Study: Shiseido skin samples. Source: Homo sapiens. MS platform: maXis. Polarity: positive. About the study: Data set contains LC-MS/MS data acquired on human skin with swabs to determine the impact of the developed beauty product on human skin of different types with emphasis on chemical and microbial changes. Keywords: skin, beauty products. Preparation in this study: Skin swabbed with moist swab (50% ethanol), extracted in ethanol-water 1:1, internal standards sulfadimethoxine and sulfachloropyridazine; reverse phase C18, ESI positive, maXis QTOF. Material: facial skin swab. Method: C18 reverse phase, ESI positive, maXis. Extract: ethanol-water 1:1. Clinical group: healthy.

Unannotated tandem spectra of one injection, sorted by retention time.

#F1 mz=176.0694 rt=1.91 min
176.072 [100], 154.058 [57], 132.043 [48], 164.076 [14], 119.005 [12], 140.951 [10], 103.050 [7], 141.953 [7], 157.012 [7]

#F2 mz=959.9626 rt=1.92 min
959.959 [100], 958.004 [41], 590.664 [16], 453.949 [16], 257.918 [15], 941.461 [14], 404.490 [14], 788.653 [12], 843.783 [12], 859.640 [11], 607.665 [11], 778.188 [11], 901.987 [10], 250.920 [10]

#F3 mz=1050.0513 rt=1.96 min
129.052 [100], 655.797 [13], 296.995 [12], 130.057 [11], 812.187 [10], 1011.894 [10], 934.103 [9], 808.151 [9], 905.811 [8], 1005.948 [8], 944.053 [7], 738.983 [7], 1023.969 [7], 494.788 [6]

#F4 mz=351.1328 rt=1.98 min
351.135 [100], 349.180 [46], 145.033 [26], 318.951 [23], 236.880 [21], 308.100 [20], 207.055 [19], 307.099 [19], 219.050 [17], 159.098 [17], 238.931 [16], 193.888 [14], 263.082 [14], 327.159 [13]

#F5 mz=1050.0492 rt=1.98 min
129.054 [100], 712.205 [13], 955.648 [11], 590.532 [10], 130.059 [10], 1018.621 [7], 943.973 [6], 1005.974 [6], 960.049 [6], 922.014 [5], 1002.593 [5], 1023.963 [5], 1043.095 [4], 945.774 [3]

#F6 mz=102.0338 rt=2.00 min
79.020 [100], 88.026 [34], 84.961 [24], 97.031 [24], 88.978 [3]

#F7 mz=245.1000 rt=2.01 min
245.099 [100], 203.068 [10], 222.016 [8]

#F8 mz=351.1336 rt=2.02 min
351.138 [100], 349.150 [14], 175.032 [12], 309.051 [10], 263.100 [10], 131.002 [8], 324.893 [7], 333.123 [7], 179.066 [7], 283.095 [6], 331.226 [6], 303.077 [6], 328.862 [6], 349.185 [6]

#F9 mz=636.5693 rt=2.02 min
176.070 [100], 154.060 [17], 419.500 [13], 336.177 [11], 519.293 [10], 177.072 [9], 457.940 [9], 352.131 [9], 556.270 [8], 565.263 [8], 181.049 [7], 481.284 [6], 585.799 [6], 592.976 [5]

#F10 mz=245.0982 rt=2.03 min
245.098 [100], 172.915 [12], 112.981 [11], 120.082 [11], 232.925 [11], 132.026 [9], 222.933 [9], 239.941 [8], 199.004 [3]

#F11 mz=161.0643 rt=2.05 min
161.065 [100], 139.052 [18], 126.043 [15], 148.056 [6], 143.996 [5], 117.039 [2], 139.075 [2], 104.031 [2], 118.998 [2], 107.941 [2], 113.034 [2], 141.955 [2], 145.015 [2], 149.976 [1]

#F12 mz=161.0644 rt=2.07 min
161.065 [100], 139.052 [16], 148.058 [9], 104.035 [3], 145.025 [3], 148.131 [3], 143.996 [3], 126.043 [2], 136.048 [2], 84.963 [2], 77.008 [2], 117.041 [2], 125.988 [2]

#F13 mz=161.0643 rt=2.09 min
161.065 [100], 139.051 [18], 148.056 [10], 143.997 [4], 125.986 [3], 126.043 [2], 131.971 [2], 131.053 [2], 152.060 [2], 145.017 [2], 95.026 [2], 137.010 [2], 141.955 [1], 133.076 [1]

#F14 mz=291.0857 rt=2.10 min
139.040 [100], 123.046 [67], 289.121 [53], 165.052 [49], 103.033 [43], 183.176 [40], 229.076 [37], 255.211 [36], 271.965 [36], 143.028 [35], 115.074 [34], 232.922 [34], 117.090 [31], 207.063 [31]

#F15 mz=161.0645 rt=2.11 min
161.064 [100], 139.051 [19], 117.038 [10], 148.056 [7], 126.042 [6], 100.989 [3], 143.001 [2], 145.046 [2], 130.047 [1], 137.014 [1], 149.984 [1], 119.003 [1], 139.124 [1], 117.073 [1]

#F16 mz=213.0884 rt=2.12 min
213.088 [100], 195.123 [15], 188.950 [11], 160.053 [10], 198.139 [9], 175.027 [8], 84.959 [6], 182.075 [6], 195.010 [6], 205.039 [5], 154.054 [4], 123.035 [2], 162.004 [2]

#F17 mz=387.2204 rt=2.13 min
387.223 [100], 207.127 [20], 338.890 [17], 339.082 [17], 279.866 [15], 163.097 [15], 299.900 [14], 203.005 [12], 292.919 [12], 157.086 [12], 132.071 [11], 177.108 [11], 316.902 [11], 344.829 [11]

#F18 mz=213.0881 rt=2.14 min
213.086 [100], 160.059 [60], 132.045 [30], 167.061 [15], 145.020 [14], 191.148 [13], 154.054 [12], 205.039 [12], 195.127 [12], 193.040 [11], 162.014 [8], 182.071 [2]

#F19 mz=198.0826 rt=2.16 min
198.083 [100], 176.068 [16], 154.060 [7], 145.052 [6], 141.053 [5], 181.036 [4], 180.095 [3], 126.046 [2], 163.027 [2], 104.029 [2], 167.066 [2], 189.050 [2], 125.005 [2], 119.038 [2]

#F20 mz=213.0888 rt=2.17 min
213.089 [100], 132.047 [9], 154.056 [8], 182.063 [7], 169.063 [6], 167.067 [6], 163.014 [6], 185.007 [5], 193.957 [4], 194.000 [4], 143.999 [3], 118.999 [3], 191.923 [3], 123.133 [2]

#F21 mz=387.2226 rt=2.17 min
387.219 [100], 207.122 [22], 145.087 [19], 370.213 [19], 336.934 [17], 119.073 [16], 359.245 [15], 225.134 [14], 277.918 [12], 137.061 [11], 357.219 [11], 251.145 [9], 292.901 [8], 369.215 [7]

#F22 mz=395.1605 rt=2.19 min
395.166 [100], 307.107 [27], 351.136 [24], 375.009 [11], 219.047 [9], 308.104 [9], 355.010 [8], 297.866 [8], 352.134 [8], 368.872 [7], 393.156 [7], 263.082 [7], 393.198 [7], 378.887 [6]

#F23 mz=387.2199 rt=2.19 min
387.222 [100], 273.852 [48], 360.043 [46], 133.082 [35], 367.262 [34], 227.150 [32], 207.107 [31], 284.040 [31], 206.067 [31], 341.057 [29], 367.022 [28], 235.957 [27], 101.058 [24], 317.843 [24]

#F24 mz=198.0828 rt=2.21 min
198.083 [100], 176.069 [18], 154.057 [16], 145.051 [7], 123.039 [3], 167.065 [3], 189.045 [2], 132.043 [2], 175.028 [1], 147.997 [1], 140.104 [1], 167.026 [1], 193.040 [1], 163.025 [1]

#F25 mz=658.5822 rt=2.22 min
198.084 [100], 154.055 [11], 176.071 [10], 538.394 [8], 261.907 [7], 199.091 [7], 613.017 [6], 615.909 [5], 574.515 [5], 332.186 [5], 330.186 [5], 360.366 [5], 181.047 [4], 484.966 [4]

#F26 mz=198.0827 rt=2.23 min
198.084 [100], 176.070 [25], 154.057 [10], 145.058 [4], 167.067 [4], 132.046 [3], 130.046 [2], 189.047 [2], 156.053 [2], 158.965 [1], 123.042 [1], 178.992 [1], 133.050 [1], 145.017 [1]

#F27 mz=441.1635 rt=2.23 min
395.158 [100], 396.163 [16], 263.082 [15], 351.132 [14], 307.104 [9], 397.163 [6], 395.222 [5], 237.065 [5], 190.048 [3], 309.108 [3], 189.047 [3], 407.278 [3], 251.084 [3], 293.113 [3]

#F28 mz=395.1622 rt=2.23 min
395.157 [100], 307.105 [17], 351.133 [14], 218.046 [13], 393.187 [13], 189.044 [11], 158.995 [9], 378.079 [9], 356.900 [8], 193.040 [7], 330.178 [7], 207.196 [7], 270.936 [7], 234.193 [6]

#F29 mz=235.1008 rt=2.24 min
235.100 [100], 191.077 [12], 204.079 [6], 213.088 [5], 113.059 [5], 201.997 [4], 193.041 [4], 198.930 [4], 182.073 [4], 173.044 [1], 146.937 [1]

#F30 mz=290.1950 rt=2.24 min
290.194 [100], 201.111 [77], 275.268 [17], 202.123 [15], 185.081 [14], 268.068 [13], 278.928 [13], 193.944 [12], 90.977 [10], 253.105 [10], 147.041 [10], 176.932 [9], 230.928 [7], 218.888 [5]

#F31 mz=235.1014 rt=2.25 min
235.103 [100], 213.090 [18], 191.074 [14], 207.049 [8], 132.050 [6], 160.061 [6], 182.067 [6], 216.939 [6], 193.037 [5], 98.973 [5], 145.047 [5], 182.940 [4], 167.061 [4], 219.061 [4]

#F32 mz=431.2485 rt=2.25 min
431.249 [100], 101.059 [17], 207.119 [12], 225.130 [12], 189.114 [9], 99.044 [9], 90.062 [8], 307.114 [8], 395.160 [8], 119.072 [8], 145.084 [8], 266.911 [7], 375.684 [7], 163.096 [7]

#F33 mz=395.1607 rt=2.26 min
395.162 [100], 356.150 [16], 361.255 [15], 263.078 [15], 276.125 [12], 295.191 [11], 314.837 [11], 384.800 [11], 307.110 [11], 294.159 [11], 368.888 [10], 185.077 [9], 250.012 [9], 351.131 [8]

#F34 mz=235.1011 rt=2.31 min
235.101 [100], 182.072 [20], 198.076 [11], 204.076 [11], 191.950 [10], 175.030 [9], 213.092 [8], 163.025 [8], 221.049 [7], 193.946 [7], 169.059 [7], 217.075 [7], 179.066 [6], 218.109 [6]

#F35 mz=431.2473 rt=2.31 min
431.250 [100], 145.084 [13], 251.155 [11], 323.022 [11], 369.214 [11], 195.125 [10], 263.146 [9], 388.095 [9], 190.115 [9], 207.133 [9], 133.087 [9], 343.199 [8], 251.049 [8], 352.879 [8]

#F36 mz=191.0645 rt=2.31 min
191.064 [100], 178.999 [32], 160.994 [32], 160.054 [29], 138.126 [18], 174.970 [18], 125.022 [17], 156.962 [14], 146.999 [11], 167.036 [5], 178.111 [5]

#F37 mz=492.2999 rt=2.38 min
475.273 [100], 423.219 [49], 133.084 [28], 476.284 [26], 445.204 [23], 492.301 [20], 189.110 [20], 145.085 [19], 119.073 [17], 477.279 [16], 424.221 [15], 372.187 [13], 257.112 [10], 443.178 [10]

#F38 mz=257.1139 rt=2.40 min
257.114 [100], 182.072 [16], 204.078 [9], 239.149 [9], 235.097 [8], 226.100 [7], 167.065 [7], 160.059 [6], 89.058 [5], 90.064 [4], 191.071 [4], 233.088 [3], 227.955 [3], 248.940 [3]

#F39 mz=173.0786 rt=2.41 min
173.079 [100], 150.016 [16], 112.086 [9], 106.963 [6], 148.972 [6]

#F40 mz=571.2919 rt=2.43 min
571.290 [100], 406.782 [11], 406.898 [7], 486.474 [6], 389.448 [6], 560.537 [5], 541.531 [5], 495.918 [5], 418.659 [5], 409.256 [5], 416.117 [5], 443.254 [5], 537.129 [5], 521.340 [4]

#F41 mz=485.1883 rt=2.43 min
439.187 [100], 482.879 [41], 430.846 [31], 329.100 [31], 157.087 [29], 289.836 [28], 133.083 [27], 408.010 [27], 394.847 [25], 439.115 [24], 350.879 [23], 331.218 [22], 342.881 [20], 417.072 [20]

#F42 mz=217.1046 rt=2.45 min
217.105 [100], 129.053 [11], 134.070 [11], 215.020 [11], 208.097 [11], 195.065 [10], 141.019 [9], 157.045 [7], 177.078 [3], 141.086 [2]

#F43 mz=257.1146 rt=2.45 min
257.117 [100], 239.149 [43], 182.067 [37], 167.061 [28], 240.154 [27], 202.105 [23], 145.053 [21], 175.034 [20], 90.977 [19], 202.038 [18], 140.049 [18], 204.082 [17], 252.968 [14], 135.118 [13]

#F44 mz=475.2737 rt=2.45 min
475.277 [100], 357.209 [37], 251.148 [24], 451.019 [21], 270.157 [20], 239.949 [18], 409.201 [18], 472.182 [17], 163.095 [17], 314.185 [16], 231.945 [15], 400.059 [13], 397.173 [13], 427.300 [13]

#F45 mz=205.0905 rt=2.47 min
205.091 [100], 183.077 [23], 161.064 [16], 189.043 [5], 139.049 [1], 184.080 [1], 185.979 [1], 148.058 [1], 181.038 [1], 163.030 [1], 126.039 [1], 135.051 [1]

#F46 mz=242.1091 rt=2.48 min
242.109 [100], 220.096 [10], 176.069 [10], 198.079 [4], 219.025 [3], 189.078 [3], 225.060 [3], 219.055 [3], 174.075 [2], 175.034 [2], 156.055 [2], 226.065 [2], 211.098 [2], 167.063 [2]

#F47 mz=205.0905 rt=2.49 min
205.091 [100], 183.079 [23], 161.066 [22], 148.058 [9], 177.010 [7], 168.954 [7], 134.944 [6], 178.100 [6], 184.076 [6], 98.974 [5], 186.965 [5]

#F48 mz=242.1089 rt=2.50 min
242.110 [100], 220.095 [10], 167.063 [4], 161.065 [4], 198.080 [3], 189.077 [3], 139.055 [2], 225.058 [2], 176.069 [2], 199.930 [2], 172.044 [2], 233.135 [2], 162.068 [2], 185.904 [2]

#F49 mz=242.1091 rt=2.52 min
242.110 [100], 167.066 [22], 145.048 [10], 189.135 [9], 198.082 [9], 132.043 [9], 196.087 [7], 221.929 [7], 176.070 [7], 169.082 [7], 174.065 [7], 85.065 [6], 189.080 [6], 152.056 [5]

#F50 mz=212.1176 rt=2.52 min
212.119 [100], 195.124 [43], 119.054 [11], 176.980 [10], 132.036 [10], 153.078 [9], 195.092 [8], 172.171 [8]

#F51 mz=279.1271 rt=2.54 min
279.129 [100], 204.083 [31], 182.070 [18], 189.082 [11], 205.917 [9], 207.055 [8], 212.098 [8], 263.076 [7], 259.119 [7], 167.068 [7], 183.071 [7], 257.081 [6], 248.113 [6], 258.948 [6]

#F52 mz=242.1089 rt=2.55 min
242.110 [100], 167.061 [54], 207.052 [34], 189.041 [27], 173.104 [25], 222.091 [25], 207.171 [21], 143.058 [13], 189.108 [5]

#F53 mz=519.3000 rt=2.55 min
519.300 [100], 507.498 [46], 145.086 [26], 195.123 [25], 420.872 [18], 133.083 [18], 99.046 [15], 233.146 [15], 498.509 [15], 446.874 [14], 189.108 [14], 207.122 [14], 348.995 [13], 498.997 [13]

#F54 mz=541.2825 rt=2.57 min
541.283 [100], 507.499 [27], 498.494 [21], 181.055 [9], 453.199 [8], 480.215 [8], 499.106 [8], 499.134 [8], 369.875 [6], 272.968 [6], 508.004 [5], 305.188 [5], 337.945 [5], 397.248 [5]

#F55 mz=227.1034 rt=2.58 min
227.104 [100], 205.090 [27], 183.078 [8], 161.067 [5], 207.053 [3], 189.045 [3], 196.085 [2], 174.069 [2], 139.055 [2], 225.069 [1], 145.019 [1], 160.054 [1], 193.072 [1], 206.092 [1]

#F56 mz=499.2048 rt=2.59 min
453.201 [100], 454.206 [16], 233.069 [13], 277.095 [12], 455.198 [8], 251.079 [7], 409.177 [6], 321.126 [5], 207.054 [4], 189.050 [4], 271.096 [3], 456.216 [3], 225.070 [2]

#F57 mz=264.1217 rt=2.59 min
264.123 [100], 242.113 [15], 251.079 [15], 207.053 [13], 176.071 [9], 98.985 [9], 189.045 [8], 198.086 [8], 119.002 [7], 175.030 [6], 219.079 [6], 220.100 [6], 246.901 [6], 233.069 [6]

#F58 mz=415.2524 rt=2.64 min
177.117 [100], 133.087 [85], 89.064 [72], 345.893 [71], 314.858 [61], 327.189 [61], 301.146 [59], 390.924 [59], 283.180 [58], 375.225 [58], 239.148 [51], 307.088 [51], 350.862 [49], 370.167 [49]

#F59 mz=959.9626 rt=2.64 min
959.956 [100], 950.511 [27], 805.995 [20], 957.989 [19], 247.935 [18], 845.241 [18], 801.179 [15], 828.798 [14], 930.148 [14], 465.072 [13], 941.488 [12], 693.922 [11], 697.992 [11], 197.079 [10]

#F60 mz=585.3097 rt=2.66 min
585.309 [100], 247.932 [7], 344.820 [7], 436.125 [7], 469.750 [6], 389.310 [6], 199.176 [6], 503.867 [6], 300.990 [5], 548.825 [5], 245.141 [5], 411.146 [5], 359.087 [5], 361.876 [5]

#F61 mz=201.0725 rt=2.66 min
201.073 [100], 158.967 [16], 149.989 [15], 173.093 [14], 135.080 [13], 166.960 [11], 143.105 [8], 184.032 [5], 176.966 [2]

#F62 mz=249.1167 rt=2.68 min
249.117 [100], 227.104 [20], 205.091 [8], 233.070 [5], 189.042 [4], 183.081 [4], 161.064 [3], 207.057 [2], 89.059 [1], 196.088 [1], 218.097 [1], 242.121 [1], 174.072 [1], 139.053 [1]

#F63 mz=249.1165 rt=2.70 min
249.117 [100], 227.104 [18], 205.091 [11], 207.055 [7], 183.079 [7], 189.045 [5], 161.065 [3], 174.074 [3], 233.070 [2], 177.116 [2], 160.081 [2], 204.085 [1], 218.093 [1], 196.085 [1]

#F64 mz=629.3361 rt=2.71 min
629.337 [100], 270.962 [3], 134.086 [2], 563.588 [2], 620.752 [2], 558.046 [2], 435.129 [2], 189.945 [2], 335.823 [2], 341.002 [2], 569.907 [2], 249.105 [2], 299.895 [2], 503.289 [2]

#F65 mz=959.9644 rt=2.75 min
959.972 [100], 957.999 [38], 952.960 [24], 922.005 [24], 707.735 [21], 575.102 [20], 726.880 [18], 625.731 [18], 624.682 [16], 829.456 [16], 554.438 [15], 451.486 [15], 848.446 [14], 679.857 [13]

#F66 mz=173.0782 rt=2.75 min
173.079 [100], 164.457 [10]

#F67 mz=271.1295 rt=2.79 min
271.130 [100], 249.116 [19], 233.068 [11], 227.104 [9], 207.054 [8], 251.081 [7], 189.042 [5], 205.090 [5], 183.075 [4], 259.082 [3], 234.953 [2], 218.091 [2], 123.022 [2], 182.069 [2]

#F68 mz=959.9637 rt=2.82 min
959.967 [100], 950.505 [20], 388.877 [17], 841.196 [15], 957.994 [13], 527.926 [13], 843.969 [13], 350.910 [12], 321.928 [12], 845.271 [11], 366.137 [11], 496.459 [11], 958.044 [11], 577.378 [10]

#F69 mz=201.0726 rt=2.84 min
201.077 [100], 183.986 [12], 176.977 [9], 185.981 [8], 182.972 [6], 159.963 [5]

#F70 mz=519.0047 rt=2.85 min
507.495 [100], 503.303 [27], 498.521 [27], 509.995 [27], 424.851 [24], 480.499 [23], 327.209 [22], 480.898 [22], 344.980 [21], 498.478 [21], 472.136 [21], 203.077 [20], 500.083 [19], 427.258 [19]

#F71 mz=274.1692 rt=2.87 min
177.112 [100], 89.059 [43], 177.151 [30], 274.170 [28], 134.091 [27], 263.146 [26], 239.930 [26], 176.051 [23], 151.040 [22], 184.962 [22], 139.037 [21], 133.092 [18], 179.133 [18], 193.079 [17]

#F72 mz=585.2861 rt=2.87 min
585.288 [100], 583.301 [33], 351.818 [4], 293.749 [4], 398.852 [3], 261.108 [3], 181.053 [3], 427.815 [3], 394.242 [3], 412.799 [3], 291.033 [3], 496.991 [3], 438.865 [3], 582.098 [3]

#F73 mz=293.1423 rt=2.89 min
293.145 [100], 271.136 [15], 249.123 [9], 166.093 [9], 219.041 [5], 263.112 [5], 208.097 [5], 233.072 [4], 151.038 [4], 205.098 [4], 189.046 [4], 215.036 [4], 277.149 [4], 251.082 [4]

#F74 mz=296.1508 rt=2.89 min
296.150 [100], 233.072 [13], 194.080 [12], 258.188 [11], 188.930 [10], 213.912 [10], 193.043 [10], 276.171 [9]

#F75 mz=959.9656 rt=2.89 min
959.967 [100], 957.987 [26], 712.314 [20], 699.732 [20], 887.757 [19], 950.502 [16], 303.966 [16], 696.721 [16], 332.149 [15], 157.081 [14], 957.812 [13], 761.597 [13], 841.645 [13], 802.635 [12]

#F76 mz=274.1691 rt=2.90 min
252.984 [100], 211.053 [98], 199.955 [81], 224.929 [79], 120.066 [76], 215.076 [69], 234.959 [69], 151.041 [65], 180.918 [64], 197.004 [46], 254.959 [45], 256.010 [19], 241.067 [17], 241.044 [12]

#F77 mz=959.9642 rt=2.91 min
959.966 [100], 949.987 [17], 958.013 [15], 688.846 [13], 699.393 [12], 864.341 [11], 699.891 [10], 730.003 [10], 751.226 [9], 273.952 [9], 609.794 [9], 827.389 [9], 658.942 [8], 826.836 [7]

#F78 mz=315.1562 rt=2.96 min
315.158 [100], 196.083 [24], 177.112 [16], 293.144 [13], 133.089 [11], 251.080 [10], 89.057 [7], 183.077 [6], 134.089 [6], 291.114 [6], 90.062 [6], 262.124 [6], 299.084 [6], 133.109 [5]

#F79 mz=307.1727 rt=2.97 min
305.163 [100], 177.901 [36], 265.168 [31], 89.060 [27], 264.075 [20], 115.072 [19], 269.130 [18], 245.114 [17], 133.066 [15], 177.144 [15], 195.035 [15], 157.094 [12], 287.043 [11], 286.973 [8]

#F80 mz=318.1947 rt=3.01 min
133.086 [100], 89.060 [61], 177.112 [42], 283.176 [10], 221.136 [6], 107.070 [6], 239.143 [5], 178.113 [5], 155.100 [5], 102.066 [4], 131.071 [3], 241.939 [3], 124.079 [3], 204.051 [3]

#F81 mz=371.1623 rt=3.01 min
348.160 [100], 233.069 [31], 277.097 [30], 348.663 [26], 251.081 [20], 326.147 [14], 207.050 [9], 349.162 [8], 337.680 [8], 337.165 [8], 303.110 [8], 322.127 [8], 350.157 [7], 252.086 [7]

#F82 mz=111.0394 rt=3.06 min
99.532 [100], 90.526 [78], 87.505 [42], 98.511 [33], 102.798 [32], 89.506 [27]

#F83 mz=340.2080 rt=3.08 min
133.086 [100], 89.060 [90], 177.112 [50], 221.138 [17], 283.174 [14], 155.099 [14], 199.123 [10], 265.167 [7], 164.103 [7], 239.149 [7], 327.197 [7], 175.094 [6], 124.082 [6], 107.072 [4]

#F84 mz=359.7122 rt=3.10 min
133.087 [100], 89.059 [68], 351.198 [50], 351.711 [50], 263.079 [48], 283.173 [46], 262.127 [42], 337.170 [42], 188.103 [38], 233.070 [36], 152.067 [35], 277.097 [34], 321.126 [34], 177.116 [33]

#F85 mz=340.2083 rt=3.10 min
177.115 [100], 133.085 [82], 221.140 [39], 146.093 [29], 175.104 [25], 314.152 [25], 102.065 [24], 207.032 [24], 91.064 [22], 134.086 [21], 151.109 [20], 123.080 [20], 199.124 [19], 331.175 [19]

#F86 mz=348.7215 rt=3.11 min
89.059 [100], 155.086 [21], 283.186 [19], 326.161 [17], 221.139 [16], 337.406 [15], 133.089 [15], 301.027 [15], 236.850 [14], 340.204 [13], 166.087 [13], 177.103 [13], 231.084 [13], 157.088 [13]

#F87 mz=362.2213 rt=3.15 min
133.086 [100], 89.060 [90], 177.112 [61], 221.138 [16], 283.174 [11], 199.127 [10], 327.203 [9], 155.097 [8], 102.068 [6], 134.090 [5], 131.069 [4], 239.146 [4], 265.162 [4], 87.043 [3]

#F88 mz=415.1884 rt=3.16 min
392.187 [100], 392.693 [30], 381.198 [25], 277.094 [22], 381.695 [19], 233.074 [15], 393.191 [15], 384.207 [12], 251.077 [11], 189.040 [10], 370.678 [9], 382.206 [9], 259.090 [6], 218.046 [6]

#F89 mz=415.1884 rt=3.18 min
89.060 [100], 193.065 [89], 342.252 [66], 177.111 [64], 406.711 [58], 263.110 [56], 208.076 [52], 381.689 [51], 393.213 [50], 87.048 [48], 342.856 [47], 207.936 [44], 305.162 [44], 397.185 [44]

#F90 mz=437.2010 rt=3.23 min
414.197 [100], 403.210 [58], 207.055 [53], 233.068 [49], 414.711 [39], 403.715 [36], 277.098 [28], 251.076 [27], 181.042 [23], 231.047 [20], 328.171 [18], 435.185 [17], 139.057 [17], 240.117 [17]

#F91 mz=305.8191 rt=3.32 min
305.819 [100], 233.071 [63], 240.112 [38], 262.127 [27], 218.095 [24], 277.092 [23], 251.079 [20], 281.086 [11], 189.040 [11], 145.049 [10], 174.072 [10], 196.085 [10], 207.053 [9], 205.092 [9]
